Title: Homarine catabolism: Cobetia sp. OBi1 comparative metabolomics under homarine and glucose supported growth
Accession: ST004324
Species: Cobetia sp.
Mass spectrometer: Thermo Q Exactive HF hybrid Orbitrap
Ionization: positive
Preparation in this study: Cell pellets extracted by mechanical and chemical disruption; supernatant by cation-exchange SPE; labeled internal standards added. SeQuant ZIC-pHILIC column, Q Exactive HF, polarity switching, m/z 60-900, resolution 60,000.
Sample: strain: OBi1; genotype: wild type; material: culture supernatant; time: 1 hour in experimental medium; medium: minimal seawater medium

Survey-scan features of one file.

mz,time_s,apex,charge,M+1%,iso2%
134.091,268,7.9e4,-,-,-
117.114,268,6.1e4,-,-,-
220.118,268,5.5e4,-,-,-
166.080,268,5.1e4,-,-,-
133.084,268,4.5e4,-,-,-
182.109,268,4.4e4,-,-,-
256.166,268,2.8e4,-,-,-
171.138,268,2.5e4,-,-,-
164.971,268,2.5e4,-,-,-
167.107,268,2.1e4,-,-,-
230.093,269,3.7e4,-,-,-
180.096,269,3.5e4,-,-,-
328.210,269,1.8e4,-,-,-
135.097,269,1.3e5,-,-,-
60.058,269,7.2e4,-,-,-
151.092,269,3.6e4,-,-,-
198.113,269,2.4e4,-,-,-
217.118,269,1.8e4,-,-,-
207.124,270,2.7e4,-,-,-
128.107,270,1.7e4,-,-,-
180.109,271,5.0e4,-,-,-
227.071,271,2.7e4,-,-,-
134.097,271,2.6e4,-,-,-
153.066,271,2.1e4,-,-,-
89.035,271,2.0e4,-,-,-
135.102,271,1.7e4,-,-,-
288.944,272,1.9e4,-,-,-
73.085,273,2.0e4,-,-,-
274.093,273,2.0e4,-,-,-
211.108,274,3.1e4,-,-,-
358.234,274,2.7e4,-,-,-
362.043,274,2.5e4,-,-,-
72.045,274,1.9e4,-,-,-
135.077,275,2.7e4,-,-,-
155.082,275,2.6e4,-,-,-
349.166,275,1.7e4,-,-,-
210.134,276,4.0e4,-,-,-
136.076,276,3.4e4,-,-,-
104.108,276,3.2e4,-,-,-
416.374,276,2.8e4,-,-,-
116.127,276,2.0e4,-,-,-
124.113,276,2.0e4,-,-,-
316.321,276,1.9e4,-,-,-
134.118,277,7.8e4,-,-,-
128.131,277,6.3e4,-,-,-
313.997,277,3.3e4,-,-,-
472.177,277,3.2e4,-,-,-
377.145,277,2.7e4,-,-,-
187.087,277,2.6e4,-,-,-
98.050,277,2.2e4,-,-,-
227.139,277,2.2e4,-,-,-
165.103,277,2.1e4,-,-,-
160.134,277,2.1e4,-,-,-
167.155,278,3.7e4,-,-,-
88.051,278,2.9e4,-,-,-
167.093,278,2.8e4,-,-,-
218.154,278,2.4e4,-,-,-
329.150,278,2.1e4,-,-,-
210.029,278,1.8e4,-,-,-
105.045,279,7.1e4,-,-,-
165.076,279,3.4e4,-,-,-
174.113,279,2.7e4,-,-,-
344.299,279,2.6e4,-,-,-
709.516,279,2.6e4,-,-,-
122.060,279,2.5e4,-,-,-
179.118,279,2.1e4,-,-,-
261.121,279,2.1e4,-,-,-
89.072,280,5.3e4,-,-,-
182.103,280,5.4e4,-,-,-
357.968,280,2.3e4,-,-,-
150.113,280,1.8e4,-,-,-
286.213,281,3.4e4,-,-,-
127.062,281,2.3e4,-,-,-
284.295,281,2.1e4,-,-,-
721.507,281,1.7e4,-,-,-
166.087,282,7.0e4,-,-,-
171.138,282,2.5e4,-,-,-
153.103,282,2.5e4,-,-,-
85.052,282,1.9e4,-,-,-
324.218,282,1.9e4,-,-,-
141.047,283,8.1e4,-,-,-
189.066,283,5.4e4,-,-,-
310.045,283,3.9e4,-,-,-
96.056,283,3.6e4,-,-,-
233.112,283,3.2e4,-,-,-
282.031,283,2.7e4,-,-,-
215.139,283,2.2e4,-,-,-
202.144,283,1.7e4,-,-,-
190.144,284,4.3e4,-,-,-
178.058,284,3.7e4,-,-,-
398.995,284,2.9e4,-,-,-
175.098,284,1.9e4,-,-,-
240.104,285,7.0e4,-,-,-
361.184,285,2.3e4,-,-,-
479.201,285,1.9e4,-,-,-
154.098,285,1.9e4,-,-,-
126.092,286,2.7e4,-,-,-
188.129,286,2.1e4,-,-,-
413.988,286,2.1e4,-,-,-
75.094,286,1.6e4,-,-,-
